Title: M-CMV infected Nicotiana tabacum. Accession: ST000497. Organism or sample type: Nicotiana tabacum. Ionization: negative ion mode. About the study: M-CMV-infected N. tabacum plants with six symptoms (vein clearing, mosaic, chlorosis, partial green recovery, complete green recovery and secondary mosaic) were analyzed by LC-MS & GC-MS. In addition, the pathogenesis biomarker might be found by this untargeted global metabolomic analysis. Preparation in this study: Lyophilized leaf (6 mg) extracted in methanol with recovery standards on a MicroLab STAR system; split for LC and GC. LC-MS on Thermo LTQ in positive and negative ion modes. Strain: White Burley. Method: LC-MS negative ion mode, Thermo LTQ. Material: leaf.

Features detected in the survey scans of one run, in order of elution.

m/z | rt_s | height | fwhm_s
585.2 | 215 | 1.2e3 | 3
272.5 | 215 | 8.6e2 | 4
522.3 | 215 | 8.3e2 | 8
591.2 | 215 | 6.2e2 | 4
623.3 | 216 | 2.6e3 | 3
239.0 | 216 | 2.5e3 | 5
469.3 | 216 | 5.8e2 | 15
652.1 | 216 | 4.1e3 | 2
535.3 | 216 | 2.1e3 | 3
764.8 | 216 | 6.5e2 | 3
364.4 | 216 | 6.0e2 | 4
983.3 | 217 | 2.4e3 | 6
451.3 | 217 | 1.3e3 | 3
373.2 | 217 | 1.2e3 | 3
596.3 | 217 | 8.3e2 | 12
714.7 | 217 | 8.0e2 | 4
600.4 | 217 | 6.3e2 | 7
469.1 | 217 | 6.1e2 | 4
517.3 | 217 | 1.9e3 | 3
865.3 | 217 | 1.2e3 | 2
160.2 | 217 | 1.2e3 | 7
579.3 | 217 | 9.8e2 | 5
390.8 | 217 | 7.2e2 | 4
174.1 | 217 | 6.6e2 | 18
457.0 | 218 | 1.7e3 | 3
803.4 | 218 | 1.3e3 | 7
577.3 | 218 | 1.2e3 | 5
315.0 | 218 | 1.1e3 | 11
411.1 | 218 | 1.0e3 | 3
566.2 | 218 | 9.8e2 | 5
580.2 | 218 | 6.8e2 | 5
642.2 | 218 | 6.2e2 | 7
644.8 | 218 | 5.9e2 | 12
228.2 | 218 | 3.7e3 | 2
520.1 | 218 | 1.6e3 | 2
388.8 | 218 | 1.2e3 | 7
479.3 | 218 | 1.1e3 | 5
660.9 | 218 | 7.9e2 | 7
850.6 | 218 | 7.3e2 | 4
494.3 | 218 | 7.0e2 | 7
379.2 | 218 | 6.6e2 | 4
555.1 | 218 | 6.6e2 | 5
542.8 | 219 | 3.9e3 | 2
321.1 | 219 | 3.6e3 | 2
601.0 | 219 | 2.2e3 | 2
393.3 | 219 | 1.7e3 | 2
371.4 | 219 | 1.6e3 | 4
444.4 | 219 | 1.4e3 | 2
468.4 | 219 | 1.3e3 | 7
331.2 | 219 | 1.2e3 | 2
471.1 | 219 | 1.2e3 | 7
384.0 | 219 | 1.1e3 | 3
541.3 | 219 | 9.9e2 | 6
881.5 | 219 | 7.3e2 | 4
511.8 | 219 | 6.7e2 | 9
258.7 | 219 | 6.4e2 | 5
386.2 | 219 | 6.3e2 | 7
323.1 | 219 | 2.4e3 | 2
356.9 | 219 | 2.1e3 | 2
359.1 | 219 | 1.3e3 | 2
361.1 | 219 | 1.1e3 | 2
859.1 | 219 | 9.0e2 | 3
261.0 | 219 | 8.8e2 | 3
556.8 | 219 | 7.4e2 | 4
549.3 | 219 | 6.3e2 | 5
742.3 | 219 | 5.8e2 | 7
298.3 | 219 | 5.7e2 | 9
90.2 | 220 | 3.1e3 | 69
843.2 | 220 | 2.4e3 | 2
785.3 | 220 | 1.7e3 | 3
866.3 | 220 | 7.3e2 | 6
856.8 | 220 | 7.0e2 | 3
352.3 | 220 | 6.9e2 | 7
502.2 | 220 | 6.6e2 | 5
706.5 | 220 | 6.1e2 | 10
446.5 | 220 | 1.5e3 | 2
272.6 | 220 | 9.1e2 | 3
461.4 | 220 | 7.0e2 | 6
630.5 | 220 | 6.0e2 | 5
221.0 | 221 | 4.2e3 | 3
820.6 | 221 | 3.5e3 | 2
698.3 | 221 | 3.2e3 | 3
603.1 | 221 | 3.2e3 | 2
559.3 | 221 | 9.0e2 | 3
686.1 | 221 | 7.4e2 | 5
720.5 | 221 | 7.3e2 | 3
462.4 | 221 | 7.2e2 | 4
602.3 | 221 | 6.9e2 | 8
258.2 | 221 | 6.7e2 | 3
305.2 | 221 | 6.2e2 | 6
670.6 | 221 | 5.7e2 | 5
688.2 | 221 | 3.9e3 | 2
851.3 | 221 | 2.1e3 | 3
499.2 | 221 | 1.8e3 | 3
420.3 | 221 | 1.2e3 | 2
265.1 | 221 | 1.1e3 | 3
634.3 | 221 | 9.1e2 | 4
687.5 | 221 | 8.5e2 | 5
399.2 | 221 | 6.7e2 | 13
421.3 | 221 | 5.8e2 | 12
